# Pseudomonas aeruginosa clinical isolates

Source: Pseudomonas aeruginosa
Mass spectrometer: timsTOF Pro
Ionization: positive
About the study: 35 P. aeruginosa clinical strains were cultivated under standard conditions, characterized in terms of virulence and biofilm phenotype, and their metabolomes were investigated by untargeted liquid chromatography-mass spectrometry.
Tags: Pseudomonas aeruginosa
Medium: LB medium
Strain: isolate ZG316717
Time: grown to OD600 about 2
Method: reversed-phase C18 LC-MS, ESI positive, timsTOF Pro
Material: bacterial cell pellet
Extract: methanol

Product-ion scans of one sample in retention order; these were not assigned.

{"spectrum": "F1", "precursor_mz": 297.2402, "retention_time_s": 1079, "msms": [[297.2418,100],[46.0640,52],[74.0947,47],[214.0993,39],[71.0839,35],[95.0846,35],[81.0708,30],[139.0757,28],[59.0587,27],[224.0970,26]]}

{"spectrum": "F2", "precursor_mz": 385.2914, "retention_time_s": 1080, "msms": [[385.2920,100],[154.9435,3],[307.2217,2],[216.1400,2],[151.0741,2],[147.0917,1]]}

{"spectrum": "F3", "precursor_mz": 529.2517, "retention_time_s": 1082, "msms": [[529.2500,100],[198.9749,55],[136.0628,14],[256.1683,12],[216.9864,10],[120.9898,9],[272.1988,9],[329.0663,8],[229.1615,7],[104.1080,7]]}

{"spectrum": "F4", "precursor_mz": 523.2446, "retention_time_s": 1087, "msms": [[523.2461,100],[71.0851,11],[463.2170,11],[521.3474,10],[70.0655,9],[387.2363,9],[365.2325,9],[210.9808,8],[194.0824,8],[222.1400,8]]}

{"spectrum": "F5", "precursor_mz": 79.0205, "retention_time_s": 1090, "msms": [[63.9972,100],[51.0226,16],[79.0201,15],[46.9934,13],[48.9740,9]]}

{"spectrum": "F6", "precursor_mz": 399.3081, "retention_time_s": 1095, "msms": [[399.3084,100],[94.0246,14],[81.0200,14],[183.1058,10],[77.0053,9],[198.1274,9],[83.0841,8],[71.0859,8],[140.0176,8],[86.9109,7]]}

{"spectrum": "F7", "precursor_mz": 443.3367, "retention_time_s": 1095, "msms": [[443.3342,100],[385.1803,14],[45.0325,13],[441.7705,13],[328.9243,12],[80.9492,12],[144.0801,10],[184.9870,10],[123.0851,10],[386.1724,9]]}

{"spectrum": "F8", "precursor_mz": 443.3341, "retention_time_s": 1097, "msms": [[443.3342,100],[147.0654,14],[192.1054,12],[134.9810,11],[191.0293,11],[385.2070,10],[385.1804,10],[70.0632,9],[361.1973,9],[81.0694,8]]}

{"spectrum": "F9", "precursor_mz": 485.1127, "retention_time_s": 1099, "msms": [[485.1122,100],[313.2770,13],[314.2714,11],[110.1082,10],[146.0619,9],[98.9852,8],[71.0677,7],[292.9641,7],[148.0822,6],[154.1213,6]]}

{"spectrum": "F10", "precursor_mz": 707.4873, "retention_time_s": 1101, "msms": [[707.4884,100],[70.0633,11],[533.4521,9],[132.0849,9],[133.0882,8],[125.0010,7],[120.9675,7],[86.0949,7],[547.4711,7],[297.1767,6]]}

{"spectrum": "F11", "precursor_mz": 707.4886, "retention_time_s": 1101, "msms": [[707.4866,100],[226.9534,14],[547.4660,10],[165.1144,9],[298.0283,9],[376.3200,8],[216.9843,8],[525.2807,8],[278.1903,7],[564.5030,6]]}

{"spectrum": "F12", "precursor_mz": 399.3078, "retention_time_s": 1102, "msms": [[399.3085,100],[94.0282,22],[80.9478,20],[104.0231,15],[156.9537,11],[253.0514,11],[311.2930,11],[116.0529,10],[170.9677,9],[135.0020,9]]}

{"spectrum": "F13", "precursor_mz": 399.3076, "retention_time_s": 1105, "msms": [[399.3069,100],[81.0179,14],[135.0042,7],[94.0254,6],[180.0984,6],[121.0914,6],[210.1161,6],[311.2985,5],[322.2733,5],[224.9416,4]]}

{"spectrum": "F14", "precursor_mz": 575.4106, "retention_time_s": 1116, "msms": [[575.4116,100],[166.0887,9],[148.9339,9],[385.2123,7],[211.1439,6],[109.0997,6],[175.0367,6],[195.1722,6],[536.3989,6],[308.2384,5]]}

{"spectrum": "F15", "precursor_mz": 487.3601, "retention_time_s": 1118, "msms": [[487.3607,100],[314.2756,13],[313.2704,12],[80.9465,10],[117.0868,8],[132.0812,8],[98.9839,6],[158.9637,5],[90.9762,5],[177.0224,5]]}

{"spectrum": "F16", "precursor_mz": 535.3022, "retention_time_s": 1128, "msms": [[535.3017,100],[195.0035,15],[517.2957,2],[55.0532,2],[224.8837,1],[294.1836,1],[105.0696,1],[518.2928,1],[533.2859,1],[489.2586,1]]}

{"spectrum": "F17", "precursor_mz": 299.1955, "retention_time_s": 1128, "msms": [[299.1966,100],[147.0654,74],[57.0687,52],[157.1068,47],[74.0982,42],[140.0181,42],[88.9405,35],[96.0909,29],[224.0969,28],[123.1195,27]]}

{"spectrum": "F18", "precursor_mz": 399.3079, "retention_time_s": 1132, "msms": [[399.3101,100],[165.1164,14],[94.0267,7],[194.1178,7],[325.1405,6],[165.0903,6],[95.0094,4],[277.2027,4],[338.1551,4],[370.3127,4]]}

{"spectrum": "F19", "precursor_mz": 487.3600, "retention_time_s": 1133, "msms": [[487.3619,100],[80.9454,12],[90.9847,11],[194.1151,10],[313.2792,10],[314.2798,9],[200.0516,8],[158.0395,7],[305.2170,7],[122.0928,6]]}

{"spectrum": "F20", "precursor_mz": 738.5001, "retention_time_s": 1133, "msms": [[164.0094,100],[120.9664,42],[738.5010,41],[695.4576,24],[597.4794,20],[575.5000,17],[145.9997,11],[598.4904,10],[576.4986,8],[564.5011,7]]}

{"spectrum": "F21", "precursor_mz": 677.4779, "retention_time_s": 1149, "msms": [[677.4763,100],[185.0786,12],[90.9777,11],[109.1011,9],[307.2102,9],[62.9818,9],[428.2027,8],[638.5306,8],[112.0513,7],[345.1307,7]]}

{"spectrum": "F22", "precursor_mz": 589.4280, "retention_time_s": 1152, "msms": [[589.4298,100],[57.0700,5],[220.9353,5],[226.9329,4],[576.8268,4],[248.8726,4],[92.9764,3],[182.0974,3],[264.1728,3],[261.0686,3]]}

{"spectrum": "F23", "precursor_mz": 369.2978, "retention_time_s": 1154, "msms": [[369.2980,100],[176.0639,14],[158.9586,13],[69.0688,10],[247.1845,10],[352.2582,10],[132.1137,8],[96.9933,8],[184.0059,8],[177.0885,7]]}

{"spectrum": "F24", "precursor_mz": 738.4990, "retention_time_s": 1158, "msms": [[164.0085,100],[738.5012,32],[695.4540,19],[120.9660,15],[597.4846,13],[575.5021,11],[598.4855,10],[696.4628,6],[69.0687,6],[90.9770,6]]}

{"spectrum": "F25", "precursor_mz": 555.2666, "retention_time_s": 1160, "msms": [[555.2656,100],[198.9747,91],[463.2194,66],[124.9372,20],[272.1992,10],[90.9750,10],[464.2250,9],[89.0583,9],[465.2305,9],[199.9762,8]]}

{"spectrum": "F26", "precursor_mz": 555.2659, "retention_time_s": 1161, "msms": [[198.9743,100],[555.2671,88],[463.2195,48],[124.9378,20],[133.0875,10],[273.2079,6],[164.9197,6],[90.9783,6],[464.2239,6],[226.9527,6]]}

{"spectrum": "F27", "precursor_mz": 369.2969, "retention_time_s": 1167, "msms": [[369.2973,100],[96.9925,33],[138.9665,9],[123.0815,8],[122.0960,8],[266.2856,8],[175.0367,7]]}

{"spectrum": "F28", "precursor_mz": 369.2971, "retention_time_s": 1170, "msms": [[369.2973,100],[96.9959,13],[61.0834,10],[129.0567,9],[199.1370,8],[145.1011,8],[196.9467,7],[341.2982,6],[173.0344,6],[240.0854,6]]}

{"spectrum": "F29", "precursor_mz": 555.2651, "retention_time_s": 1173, "msms": [[555.2676,100],[198.9747,64],[463.2189,56],[124.9380,20],[90.9749,18],[142.9480,11],[355.0704,10],[158.9642,8],[207.0362,8],[199.9763,8]]}

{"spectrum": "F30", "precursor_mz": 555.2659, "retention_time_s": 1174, "msms": [[555.2651,100],[198.9753,70],[463.2196,67],[158.9642,20],[124.9384,14],[464.2260,14],[157.0886,12],[214.1590,10],[124.9464,10],[180.9654,9]]}

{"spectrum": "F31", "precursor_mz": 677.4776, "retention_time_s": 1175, "msms": [[677.4739,100],[675.9103,10],[184.1148,9],[185.0766,9],[194.1150,8],[165.1166,8],[314.1379,7],[544.8715,6],[569.3286,6],[238.1621,6]]}

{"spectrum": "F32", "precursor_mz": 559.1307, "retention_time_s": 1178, "msms": [[559.1310,100],[73.0469,3],[283.0457,2],[59.0492,2],[222.9079,2],[284.0496,2],[175.0341,2],[79.0555,2],[184.8887,2],[557.3390,2]]}

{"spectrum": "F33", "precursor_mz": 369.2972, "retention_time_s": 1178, "msms": [[369.2966,100],[73.0454,14],[96.9925,8],[133.0115,7],[266.9977,7],[285.0099,7],[278.9778,5],[162.9686,5],[210.1099,5],[147.0660,4]]}

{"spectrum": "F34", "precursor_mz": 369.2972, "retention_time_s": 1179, "msms": [[369.2972,100],[73.0457,11],[267.0005,5],[176.0643,4],[188.1449,4],[133.0152,4],[295.1537,4],[155.0759,3],[235.1269,3],[210.1115,3]]}

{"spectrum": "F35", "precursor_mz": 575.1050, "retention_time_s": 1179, "msms": [[83.0851,100],[97.1001,100],[279.1970,93],[171.1022,88],[80.9479,79],[177.1140,79],[573.3922,79],[229.0074,71],[520.3005,69],[271.1693,52]]}

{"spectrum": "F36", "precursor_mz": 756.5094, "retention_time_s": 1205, "msms": [[756.5068,100],[120.9666,47],[164.0093,25],[550.4653,22],[195.0025,18],[69.0679,16],[90.9761,15],[57.0683,15],[739.4977,13],[184.0735,13]]}

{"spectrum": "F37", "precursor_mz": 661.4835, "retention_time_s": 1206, "msms": [[661.4830,100],[659.6674,11],[70.0655,8],[177.1115,8],[249.1443,8],[45.0321,8],[450.3169,7],[605.3904,6],[275.0641,6],[307.1144,6]]}

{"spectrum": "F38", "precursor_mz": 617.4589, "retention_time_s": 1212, "msms": [[617.4570,100],[124.0850,7],[177.0868,6],[133.0882,6],[158.9622,6],[329.1668,6],[192.9819,5],[275.1612,5],[210.1095,5],[238.1523,4]]}

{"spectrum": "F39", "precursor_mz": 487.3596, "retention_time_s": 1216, "msms": [[487.3612,100],[101.0697,25],[80.9464,24],[158.9627,23],[90.9768,19],[216.9215,18],[226.9524,16],[194.1160,14],[60.0453,12],[165.1143,12]]}

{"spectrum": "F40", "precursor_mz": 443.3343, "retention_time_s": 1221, "msms": [[443.3345,100],[61.0505,12],[149.0447,12],[175.1312,11],[90.9762,9],[190.0382,9],[182.9631,8],[245.1123,6],[355.1066,6],[247.0926,6]]}

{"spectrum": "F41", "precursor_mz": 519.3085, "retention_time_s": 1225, "msms": [[519.3080,100],[517.3721,24],[82.0727,12],[207.0632,10],[112.8958,9],[128.9532,9],[64.9784,9],[309.2746,9],[184.0779,9],[517.4016,9]]}

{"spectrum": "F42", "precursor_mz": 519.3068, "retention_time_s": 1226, "msms": [[519.3060,100],[517.3705,20],[517.3433,13],[267.0737,9],[223.1405,8],[198.1339,8],[246.0575,8],[220.0696,7],[145.1055,7],[309.2767,7]]}

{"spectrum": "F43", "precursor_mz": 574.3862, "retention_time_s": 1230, "msms": [[574.3846,100],[90.9769,11],[363.9283,8],[133.0882,8],[266.1343,8],[572.5108,8],[57.0324,8],[198.0901,8],[278.1816,8],[80.9468,7]]}

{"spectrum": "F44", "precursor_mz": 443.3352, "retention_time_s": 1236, "msms": [[443.3344,100],[261.1247,12],[238.9601,10],[170.9713,10],[262.1306,9],[120.0816,8],[91.0643,8],[172.9281,6],[184.9831,6],[163.0748,6]]}

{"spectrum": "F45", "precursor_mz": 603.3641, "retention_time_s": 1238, "msms": [[603.3636,100],[80.9471,13],[226.9522,9],[586.3544,8],[59.0478,7],[585.3478,6],[601.4261,5],[264.1701,5],[85.9974,4],[266.1837,4]]}

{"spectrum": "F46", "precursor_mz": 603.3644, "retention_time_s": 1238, "msms": [[603.3666,100],[158.9640,14],[90.9771,13],[162.9422,10],[184.9874,7],[585.3518,7],[144.0930,7],[257.0736,7],[226.9492,6],[601.5616,6]]}

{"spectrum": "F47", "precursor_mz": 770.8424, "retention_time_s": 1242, "msms": [[226.9512,100],[90.9770,78],[158.9640,28],[179.0039,19],[294.9373,15],[177.0028,12],[184.0772,11],[362.9261,11],[59.0478,10],[430.9057,9]]}

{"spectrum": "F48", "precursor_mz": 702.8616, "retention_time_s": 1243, "msms": [[226.9520,100],[90.9767,69],[158.9643,24],[292.9273,15],[294.9415,13],[224.9419,9],[362.9234,9],[83.0713,7],[242.9237,7],[175.0323,7]]}

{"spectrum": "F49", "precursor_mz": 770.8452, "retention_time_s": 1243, "msms": [[226.9521,100],[90.9765,58],[156.9532,37],[195.0029,28],[178.9998,26],[158.9662,16],[184.0736,11],[430.9166,11],[360.9147,10],[428.9059,10]]}

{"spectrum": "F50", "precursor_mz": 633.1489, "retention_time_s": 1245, "msms": [[633.1489,100],[226.9526,50],[90.9764,15],[224.9428,10],[158.9653,9],[292.9301,5],[94.0260,3],[227.9578,2],[223.0637,2],[310.2481,2]]}

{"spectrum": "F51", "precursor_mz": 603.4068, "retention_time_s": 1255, "msms": [[603.4029,100],[80.9472,9],[115.0768,9],[71.0848,9],[97.1039,8],[407.1811,7],[252.9706,6],[81.0349,6],[290.9181,5],[186.9852,5]]}

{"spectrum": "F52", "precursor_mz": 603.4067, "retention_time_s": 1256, "msms": [[603.4067,100],[601.5471,6],[170.9629,6],[561.3530,6],[129.9845,5],[206.8938,5],[82.0388,5],[311.0152,5],[172.0739,4],[500.2679,4]]}

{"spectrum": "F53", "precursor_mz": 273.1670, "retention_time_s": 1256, "msms": [[273.1683,100],[199.1303,15],[186.0590,14],[125.0960,14],[89.0395,13],[90.9762,12],[67.0543,11],[160.0335,9],[120.0470,9],[173.0823,9]]}

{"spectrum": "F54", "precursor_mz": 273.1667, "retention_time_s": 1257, "msms": [[273.1686,100],[93.0627,11],[174.0794,10],[188.0690,10],[205.0810,9],[90.9761,7]]}

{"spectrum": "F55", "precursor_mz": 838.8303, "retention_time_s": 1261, "msms": [[90.9769,100],[226.9517,96],[158.9638,30],[430.9204,28],[156.9536,23],[362.9292,17],[224.9377,14],[292.9277,13],[142.9382,13],[426.1591,11]]}

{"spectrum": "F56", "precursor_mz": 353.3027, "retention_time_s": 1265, "msms": [[353.3021,100],[81.0179,31],[194.1158,18],[90.9767,13],[94.0266,8],[150.0890,7],[165.1134,6],[158.9634,6],[80.9479,5],[195.1225,4]]}

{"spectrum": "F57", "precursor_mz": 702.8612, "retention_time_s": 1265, "msms": [[226.9530,100],[90.9765,85],[158.9639,37],[362.9230,17],[156.9533,16],[292.9289,14],[89.0592,12],[224.9408,9],[294.9356,9],[633.1642,8]]}

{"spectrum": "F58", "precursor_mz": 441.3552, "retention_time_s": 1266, "msms": [[441.3543,100],[90.9774,6],[151.0939,5],[222.9040,5],[411.3157,5],[198.1302,5],[226.9605,5],[156.9539,5],[161.1232,4],[144.0804,4]]}

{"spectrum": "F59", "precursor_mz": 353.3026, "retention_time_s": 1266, "msms": [[353.3023,100],[81.0181,37],[194.1149,28],[90.9777,12],[165.1118,10],[94.0262,9],[122.0591,5],[61.0102,5],[80.9472,5],[158.9639,5]]}

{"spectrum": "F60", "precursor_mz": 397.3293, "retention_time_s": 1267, "msms": [[397.3291,100],[107.0839,12],[57.0700,10],[136.0738,8],[165.1124,8],[192.1382,8],[135.0042,7],[152.1007,7],[140.0291,6],[229.1077,6]]}
